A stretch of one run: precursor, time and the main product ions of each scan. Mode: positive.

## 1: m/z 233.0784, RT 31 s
{"peak_mz": [86.095,99.045,130.084,140.069,142.044,145.031,152.033,153.011,155.068,157.014,160.993,179.084,181.026,199.056,199.094,218.072,231.093,233.079], "intensity": [5,6,6,5,6,6,4,8,8,5,6,7,5,5,8,15,5,100]}

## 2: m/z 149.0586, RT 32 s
{"peak_mz": [77.038,84.959,97.989,105.033,106.035,117.044,120.083,122.025,128.010,131.050,131.071,133.972,134.037,134.103,138.038,144.037,147.039,149.060], "intensity": [3,2,2,14,2,2,2,4,2,2,2,2,3,2,2,3,2,100]}

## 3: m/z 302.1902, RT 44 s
{"peak_mz": [101.065,102.090,105.033,139.042,145.023,151.040,157.084,169.019,171.037,184.078,187.027,204.032,205.038,211.083,222.070,233.065,236.078,251.054], "intensity": [34,75,29,26,34,37,100,33,39,27,32,24,26,25,28,39,27,30]}

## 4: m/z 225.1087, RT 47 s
{"peak_mz": [96.080,101.035,106.074,123.081,141.957,152.054,159.959,167.069,172.952,179.122,185.075,200.969,202.980,207.067,207.104,214.967,219.004,225.108], "intensity": [10,6,6,6,5,4,4,5,4,6,6,6,4,5,9,6,5,100]}

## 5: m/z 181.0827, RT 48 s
{"peak_mz": [86.093,98.947,111.047,111.968,113.956,115.978,120.025,131.969,132.000,135.076,136.948,138.993,157.974,159.972,163.041,181.083], "intensity": [8,10,7,8,6,8,9,6,10,9,8,7,9,39,7,100]}

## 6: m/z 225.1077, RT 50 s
{"peak_mz": [101.061,148.983,155.033,161.973,164.038,172.944,176.982,179.975,184.969,185.014,185.043,192.149,207.039,225.109], "intensity": [11,8,6,10,15,5,9,6,10,6,9,16,6,100]}

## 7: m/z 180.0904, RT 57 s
{"peak_mz": [85.065,104.031,115.004,118.047,124.049,135.058,135.174,143.110,144.058,147.033,162.011,162.082,162.173,164.055,171.059,171.085,172.085,180.091], "intensity": [5,9,10,34,7,12,5,8,16,8,9,17,8,6,15,99,6,100]}

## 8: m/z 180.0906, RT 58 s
{"peak_mz": [125.095,127.004,127.050,129.020,133.018,143.105,144.062,147.027,151.067,153.061,157.071,159.030,162.078,167.086,171.086,171.820,173.027,180.090], "intensity": [15,3,5,2,2,10,14,6,3,7,3,2,4,5,60,3,4,100]}

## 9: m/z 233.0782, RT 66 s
{"peak_mz": [105.034,112.029,125.094,136.076,139.033,141.054,166.025,168.047,188.000,188.034,191.023,197.011,209.040,209.062,214.031,219.007,233.076], "intensity": [13,9,7,7,5,9,6,10,10,9,10,6,6,6,6,8,100]}

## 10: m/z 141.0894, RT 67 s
{"peak_mz": [79.053,81.070,97.064,97.968,98.067,107.084,109.044,113.096,113.961,115.981,117.042,118.045,123.048,123.083,125.094,127.049,135.040,141.090], "intensity": [8,5,100,12,10,8,5,7,9,7,6,5,10,10,8,7,6,87]}

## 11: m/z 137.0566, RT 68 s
{"peak_mz": [97.064,124.051], "intensity": [33,100]}

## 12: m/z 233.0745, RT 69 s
{"peak_mz": [97.065,105.044,114.090,146.063,149.984,162.968,179.003,179.023,187.086,191.060,194.926,210.992,215.016,227.152,233.078], "intensity": [6,7,7,7,7,8,7,7,9,5,13,7,6,6,100]}

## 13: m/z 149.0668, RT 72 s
{"peak_mz": [80.026,95.050,104.012,105.034,106.039,113.962,116.986,118.045,121.063,128.019,135.105,138.047,141.096,144.985], "intensity": [11,8,7,100,7,12,8,10,5,10,8,8,7,7]}

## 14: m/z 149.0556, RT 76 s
{"peak_mz": [77.034,105.033,116.974,116.993,117.019,132.002,149.060], "intensity": [3,15,2,3,2,2,100]}

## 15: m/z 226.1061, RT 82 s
{"peak_mz": [105.034,126.056,128.963,143.957,147.879,148.041,179.006,184.981,186.950,189.044,194.974,197.008,207.028,207.101,207.145,217.055,217.081,226.105], "intensity": [11,57,26,11,14,16,17,11,16,10,11,10,15,10,13,10,11,100]}

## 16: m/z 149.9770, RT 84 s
{"peak_mz": [95.052,95.086,105.035,106.037,110.099,115.005,122.021,126.972,131.034,131.935,132.108,132.947,135.104,136.105,149.977], "intensity": [4,5,40,14,4,5,7,3,4,3,8,5,5,4,100]}

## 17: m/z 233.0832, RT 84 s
{"peak_mz": [143.073,186.048,197.008,208.964,233.082], "intensity": [7,7,5,6,100]}

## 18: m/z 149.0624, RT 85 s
{"peak_mz": [99.001,102.972,105.035,106.039,113.056,122.022,125.002,125.038,126.043,131.973,135.036,135.103,140.944,149.059], "intensity": [2,3,14,2,2,3,2,3,4,2,3,1,2,100]}

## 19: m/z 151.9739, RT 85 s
{"peak_mz": [105.069,116.013,117.089,122.948,128.018,135.103,136.952,151.974], "intensity": [6,6,10,9,7,6,12,100]}

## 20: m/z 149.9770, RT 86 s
{"peak_mz": [94.971,105.033,106.039,108.022,111.966,115.005,132.001,134.954,135.101,139.049,140.029,140.106,149.977], "intensity": [2,12,4,2,2,2,2,4,4,2,2,2,100]}

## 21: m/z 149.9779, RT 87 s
{"peak_mz": [94.069,95.049,105.033,115.999,116.974,118.956,123.085,131.966,133.005,134.956,135.051,135.107,149.977], "intensity": [2,2,18,2,3,2,2,2,2,4,4,9,100]}

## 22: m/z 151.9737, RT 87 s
{"peak_mz": [86.958,106.952,125.093,135.102,136.953,147.029,151.974], "intensity": [8,6,7,8,9,8,100]}

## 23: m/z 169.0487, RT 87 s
{"peak_mz": [109.064,133.014,137.041,141.058,146.040,146.062,149.966,151.077,169.051], "intensity": [9,8,11,21,12,14,10,6,100]}

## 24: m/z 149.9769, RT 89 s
{"peak_mz": [95.075,95.990,105.035,106.011,106.036,108.970,132.004,132.099,135.042,135.104,136.950,140.182,149.977], "intensity": [2,3,14,3,6,2,5,3,4,5,2,2,100]}

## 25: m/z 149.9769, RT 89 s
{"peak_mz": [95.045,105.034,106.024,110.006,116.057,116.972,122.029,123.087,126.045,128.013,131.966,132.006,135.044,135.106,138.038,149.978], "intensity": [2,21,3,2,3,2,5,2,7,2,3,5,3,7,3,100]}

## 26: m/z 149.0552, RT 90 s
{"peak_mz": [84.958,90.947,93.035,95.048,105.032,106.034,113.963,129.024,132.005,135.105,145.112], "intensity": [14,15,22,13,100,25,30,15,21,12,19]}

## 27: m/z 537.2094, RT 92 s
{"peak_mz": [133.063,139.035,148.075,223.092,224.924,225.109,235.044,337.104,338.108,339.107,344.037,365.137,411.977,423.227,444.507,472.503,476.677,511.018], "intensity": [3,3,3,12,3,14,4,100,22,5,4,6,4,5,4,3,3,3]}

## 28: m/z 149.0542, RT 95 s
{"peak_mz": [80.973,84.960,102.011,105.033,105.047,122.018,147.044], "intensity": [10,11,12,100,57,9,15]}

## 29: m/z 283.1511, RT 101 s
{"peak_mz": [76.105,99.080,105.033,125.074,136.070,145.072,192.094,205.025,215.001,216.912,217.195,233.038,241.046,267.092,270.063,271.859,281.180,283.150], "intensity": [10,9,11,9,9,10,11,9,9,9,10,9,9,9,9,10,11,100]}

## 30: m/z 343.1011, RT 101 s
{"peak_mz": [105.031,116.077,126.943,139.038,140.042,143.106,147.046,163.076,164.081,167.982,181.048,193.056,201.991,226.977,244.073,265.077,268.098,317.134], "intensity": [12,5,6,10,5,6,6,100,15,5,14,6,5,5,6,7,6,5]}

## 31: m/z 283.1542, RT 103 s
{"peak_mz": [105.035,161.066,183.020,191.026,201.004,201.062,211.036,215.025,221.084,224.091,231.055,232.033,233.927,259.116,261.143,265.142,277.054,283.151], "intensity": [13,6,4,7,5,6,8,5,12,6,5,4,4,4,7,6,7,100]}

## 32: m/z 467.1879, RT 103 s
{"peak_mz": [149.047,213.007,215.022,227.110,237.055,256.053,302.199,331.031,331.821,359.985,368.072,370.989,375.093,399.353,406.022,406.893,464.536,467.189], "intensity": [7,8,8,9,8,7,10,8,7,8,9,9,12,11,9,9,11,100]}

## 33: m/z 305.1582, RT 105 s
{"peak_mz": [107.050,123.042,137.028,137.062,146.059,158.120,178.073,183.002,213.082,215.070,223.039,233.129,245.073,263.090,265.024,281.869,296.041,305.154], "intensity": [2,5,3,14,2,4,2,4,3,3,3,3,3,3,2,2,3,100]}

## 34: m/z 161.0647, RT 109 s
{"peak_mz": [116.069,117.981,121.021,139.049,140.056,142.965,148.056,149.072,149.985,161.064], "intensity": [5,6,8,25,7,5,7,7,6,100]}

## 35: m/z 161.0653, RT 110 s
{"peak_mz": [87.031,96.055,97.965,105.028,113.965,115.972,117.979,118.088,126.044,130.114,139.039,140.040,148.057,161.065], "intensity": [8,7,5,7,8,6,11,5,10,7,15,8,24,100]}

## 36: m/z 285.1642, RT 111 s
{"peak_mz": [83.057,89.060,133.084,139.045,149.060,167.108,172.081,198.130,203.973,209.069,215.028,223.094,235.063,238.073,250.165,254.111,283.159,285.168], "intensity": [9,19,7,10,8,9,8,9,9,8,12,8,8,8,9,9,31,100]}

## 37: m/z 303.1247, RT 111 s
{"peak_mz": [94.040,95.088,105.033,129.054,134.089,136.826,137.059,138.061,139.040,151.036,179.120,181.062,195.070,199.073,231.079,255.103,267.067,273.112], "intensity": [3,3,4,3,3,3,100,4,3,4,5,5,3,4,5,5,3,7]}

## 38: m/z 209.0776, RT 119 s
{"peak_mz": [84.082,84.959,97.992,114.086,120.058,131.030,148.118,151.030,151.109,152.048,162.005,169.051,179.063,181.081,186.965,189.042,196.059,209.079], "intensity": [5,6,5,6,5,13,7,5,6,6,6,8,5,5,5,5,5,100]}

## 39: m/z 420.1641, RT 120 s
{"peak_mz": [118.084,119.048,123.045,139.038,147.044,151.039,180.989,181.049,209.081,237.109,253.078,285.078,293.074,303.086,303.309,304.089,355.222,401.123], "intensity": [14,7,12,3,6,31,5,7,8,4,3,6,4,100,5,11,4,4]}

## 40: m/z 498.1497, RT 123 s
{"peak_mz": [115.038,133.050,153.055,154.062,170.056,185.080,186.083,195.070,209.084,227.091,272.026,281.105,317.087,337.103,351.102,403.089,471.104,498.151], "intensity": [9,16,9,12,12,100,13,9,13,9,5,5,8,6,7,5,5,58]}

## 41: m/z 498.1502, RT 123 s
{"peak_mz": [87.046,133.049,153.054,154.059,185.080,186.085,197.078,207.061,209.082,227.091,251.136,268.070,281.097,299.108,317.080,317.122,453.136,498.152], "intensity": [6,14,22,10,100,7,14,8,11,17,5,12,7,8,7,12,8,75]}

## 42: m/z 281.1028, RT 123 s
{"peak_mz": [87.046,98.975,116.984,127.038,154.063,169.053,184.072,185.081,189.002,211.052,223.056,232.060,259.066,263.089,268.073,277.076,278.078,281.100], "intensity": [18,15,15,21,21,15,21,100,20,15,43,30,80,26,71,59,21,23]}

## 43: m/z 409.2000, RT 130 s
{"peak_mz": [116.965,125.056,130.090,147.037,155.071,157.017,164.082,201.154,210.112,241.136,251.118,265.067,286.121,306.112,336.135,391.196,392.191,409.205], "intensity": [3,2,3,2,2,2,3,3,2,7,4,3,4,3,3,27,3,100]}

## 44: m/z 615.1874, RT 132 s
{"peak_mz": [301.072,302.075,337.103,338.105,339.181], "intensity": [13,2,100,20,2]}

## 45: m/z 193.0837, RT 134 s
{"peak_mz": [107.928,116.968,123.121,133.102,135.043,141.047,146.063,146.095,146.941,161.061,167.030,180.070,181.064,193.083], "intensity": [7,7,8,8,15,9,9,11,7,8,7,13,8,100]}

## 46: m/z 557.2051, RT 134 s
{"peak_mz": [207.027,233.060,239.119,241.136,277.107,279.120,280.127,281.133,283.150,291.029,301.073,302.088,337.107,374.227,403.151,426.166,471.189,555.125], "intensity": [5,6,7,5,5,100,11,18,15,4,47,8,8,6,5,6,5,6]}

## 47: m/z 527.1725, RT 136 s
{"peak_mz": [166.059,180.069,215.027,257.072,267.118,268.104,301.071,307.119,325.116,335.111,337.107,343.224,363.157,365.147,440.059,525.165,525.220,527.175], "intensity": [10,11,11,12,10,14,16,11,15,15,39,12,11,14,12,12,15,100]}

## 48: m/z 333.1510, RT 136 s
{"peak_mz": [148.057,149.060,150.063,162.939,167.051,186.168,194.058,200.105,208.099,211.043,245.082,253.089,286.086,293.891,297.095,315.102,317.135,333.153], "intensity": [4,100,9,4,4,4,4,4,4,4,4,5,5,4,4,4,4,99]}

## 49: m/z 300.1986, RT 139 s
{"peak_mz": [81.071,105.048,115.041,123.117,143.093,145.050,159.066,176.090,193.136,202.108,216.123,217.115,230.137,234.186,240.122,245.148,250.156,300.198], "intensity": [7,9,6,34,30,8,22,10,48,26,19,8,17,8,6,15,46,100]}

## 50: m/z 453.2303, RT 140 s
{"peak_mz": [83.051,140.072,166.085,215.140,226.018,301.074,311.083,363.176,373.142,409.175,433.110,434.774,435.217,436.215,437.226,438.174,451.214,453.231], "intensity": [4,4,5,6,4,4,5,3,5,11,5,3,36,8,4,5,8,100]}

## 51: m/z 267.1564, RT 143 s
{"peak_mz": [115.077,118.088,125.097,140.094,159.065,165.079,181.055,195.093,196.012,205.038,209.099,209.116,232.086,248.067,248.103,249.073,263.047,267.158], "intensity": [3,3,3,2,3,4,4,3,4,3,3,4,2,3,4,3,2,100]}

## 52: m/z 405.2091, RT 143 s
{"peak_mz": [149.056,197.007,203.074,245.112,249.094,261.027,285.026,288.026,302.879,311.095,311.159,313.122,316.099,331.198,347.166,348.171,396.147,405.209], "intensity": [7,5,5,5,9,5,5,5,5,5,6,5,6,5,34,6,5,100]}

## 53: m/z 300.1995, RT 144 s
{"peak_mz": [81.069,95.083,102.091,103.095,123.116,128.106,145.049,159.065,193.138,194.143,202.106,203.064,203.108,216.122,217.129,234.179,242.133,300.198], "intensity": [4,3,36,4,20,5,9,10,62,5,25,3,3,28,4,5,3,100]}

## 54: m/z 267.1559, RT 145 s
{"peak_mz": [96.042,97.101,99.047,143.115,161.129,170.064,173.114,179.110,206.038,209.110,215.004,217.076,227.083,249.097,249.153,251.174,258.003,267.157], "intensity": [4,5,5,7,4,5,5,9,6,8,5,5,5,6,6,5,5,100]}

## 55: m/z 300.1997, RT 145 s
{"peak_mz": [81.071,102.092,115.040,123.117,124.125,128.105,145.048,159.065,184.170,193.139,194.145,202.106,206.151,216.125,234.181,300.199], "intensity": [3,19,3,20,2,4,6,3,3,100,3,22,4,11,4,89]}

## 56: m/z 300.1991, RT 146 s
{"peak_mz": [81.069,102.092,115.039,123.042,123.117,136.923,145.048,159.064,175.056,183.874,193.139,202.109,203.118,216.123,228.126,250.153,256.197,300.200], "intensity": [9,38,5,4,33,3,10,10,3,3,100,13,6,12,5,3,4,98]}

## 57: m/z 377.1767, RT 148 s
{"peak_mz": [149.059,153.061,170.085,175.075,188.071,211.058,214.935,220.119,227.170,254.131,268.163,274.073,288.095,299.105,348.182,375.155,375.193,377.180], "intensity": [19,7,4,6,7,4,4,9,7,4,4,4,4,5,5,10,5,100]}

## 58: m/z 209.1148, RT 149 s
{"peak_mz": [105.033,120.080,123.081,127.075,134.094,137.093,139.047,149.056,151.083,162.094,163.117,164.073,177.054,181.037,191.024,192.151,195.031,209.112], "intensity": [10,5,8,8,4,9,5,8,6,8,4,5,5,5,5,7,5,100]}

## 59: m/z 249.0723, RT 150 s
{"peak_mz": [102.092,111.048,113.056,139.093,149.099,153.092,158.056,159.086,181.062,204.071,205.199,212.998,215.032,218.074,232.124,233.077,241.063,249.074], "intensity": [3,4,4,4,4,3,5,3,4,6,3,5,4,4,4,3,3,100]}

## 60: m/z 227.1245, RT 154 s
{"peak_mz": [81.070,83.082,105.040,114.838,115.052,128.028,140.054,145.932,149.070,151.096,158.004,163.119,180.109,181.953,187.031,198.998,209.149,227.125], "intensity": [8,6,10,7,5,7,7,6,8,7,9,8,7,6,7,9,10,100]}

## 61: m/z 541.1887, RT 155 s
{"peak_mz": [181.047,184.095,217.088,225.094,257.133,283.147,299.144,329.084,330.087,330.197,337.106,338.099,357.102,479.190,507.483,523.269,539.263,541.189], "intensity": [8,3,3,2,2,2,3,10,2,2,11,3,3,4,3,4,10,100]}

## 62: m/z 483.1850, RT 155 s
{"peak_mz": [135.049,145.053,161.061,205.088,207.102,208.107,213.118,216.074,233.064,249.119,267.127,277.105,279.120,285.111,302.119,481.161,481.215,481.262], "intensity": [4,4,5,17,12,4,4,5,4,4,5,5,4,8,4,5,7,100]}

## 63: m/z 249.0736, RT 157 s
{"peak_mz": [113.018,128.062,131.073,140.070,161.084,172.061,179.118,194.973,203.032,205.032,214.982,217.090,220.109,223.140,228.124,231.144,237.050,249.073], "intensity": [3,3,3,4,7,4,3,3,5,5,3,3,4,6,4,5,6,100]}

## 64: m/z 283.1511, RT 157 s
{"peak_mz": [92.051,108.037,121.060,123.118,147.111,156.011,164.079,165.086,187.063,202.117,218.065,234.115,251.125,252.126,265.144,266.147,281.135,283.151], "intensity": [4,4,4,4,4,41,4,9,6,4,4,4,100,8,10,9,28,88]}

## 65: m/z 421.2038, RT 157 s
{"peak_mz": [137.056,149.060,167.028,167.073,179.125,185.087,193.092,203.043,223.094,233.121,235.061,245.097,277.107,290.162,300.050,419.130,419.667,421.206], "intensity": [17,9,12,30,9,8,8,8,8,10,8,9,8,15,9,10,8,100]}

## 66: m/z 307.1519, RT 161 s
{"peak_mz": [113.094,123.083,131.047,139.040,139.063,139.110,145.048,151.094,163.075,206.114,207.008,207.072,257.074,263.123,289.144,295.080,305.131,307.149], "intensity": [5,5,5,6,6,6,6,7,7,5,6,7,5,5,7,5,16,100]}

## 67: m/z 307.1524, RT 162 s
{"peak_mz": [78.083,101.023,105.035,123.049,129.052,148.079,156.037,170.037,171.092,200.149,213.149,229.113,247.085,249.108,271.035,289.142,298.088,307.153], "intensity": [5,5,8,6,5,7,5,6,5,6,8,5,8,10,5,10,7,100]}

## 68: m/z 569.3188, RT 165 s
{"peak_mz": [129.062,140.044,249.112,250.126,263.088,267.155,304.158,307.146,308.167,323.193,325.197,337.101,345.083,361.158,566.236,567.308,567.357,569.312], "intensity": [2,3,12,3,4,5,2,3,2,2,2,5,2,2,2,2,2,100]}

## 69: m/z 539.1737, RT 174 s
{"peak_mz": [107.087,161.061,177.060,233.078,235.093,247.932,267.153,293.143,295.072,313.139,329.086,337.095,364.109,365.133,477.173,478.127,537.201,539.176], "intensity": [11,7,8,16,8,9,9,11,8,10,17,12,9,10,8,8,9,100]}

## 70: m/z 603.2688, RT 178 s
{"peak_mz": [209.047,227.059,245.070,246.074,263.080,264.086,281.090,415.163,416.168,417.166,433.174], "intensity": [6,14,24,2,39,4,4,100,17,4,6]}

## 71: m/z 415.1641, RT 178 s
{"peak_mz": [149.059,155.089,163.039,173.042,189.108,201.047,209.049,225.108,227.059,245.068,246.068,261.042,263.079,264.078,311.190,321.145,413.260,415.165], "intensity": [6,4,12,4,4,4,10,5,36,75,5,6,100,7,4,4,7,91]}

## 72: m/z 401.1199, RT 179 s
{"peak_mz": [89.061,129.057,169.088,170.081,175.039,211.091,252.114,259.052,269.103,304.139,310.138,330.106,337.032,350.205,383.150,399.195,399.307,401.124], "intensity": [15,11,10,10,11,15,19,16,12,15,10,10,10,12,14,15,20,100]}

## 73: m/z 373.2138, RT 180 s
{"peak_mz": [80.054,89.061,97.103,133.086,134.090,144.077,149.064,166.092,175.120,177.114,188.074,188.103,210.113,211.166,213.183,232.130,243.169,268.106], "intensity": [23,100,9,81,15,37,10,55,11,16,10,34,17,40,11,45,10,16]}

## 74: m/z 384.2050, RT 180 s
{"peak_mz": [87.042,89.059,117.075,133.086,144.076,163.010,166.088,175.044,177.116,241.132,268.098,322.121,373.215,374.215,381.702,382.201,382.228,384.205], "intensity": [2,5,2,4,2,2,4,1,2,1,1,1,2,1,2,3,3,100]}

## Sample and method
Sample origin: Homo sapiens
Mass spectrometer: maXis
Preparation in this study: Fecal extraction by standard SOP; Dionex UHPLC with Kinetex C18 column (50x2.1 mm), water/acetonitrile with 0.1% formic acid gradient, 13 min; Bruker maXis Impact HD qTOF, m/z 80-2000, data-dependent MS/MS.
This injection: material: feces
Dataset: Danone fermentation study
Repository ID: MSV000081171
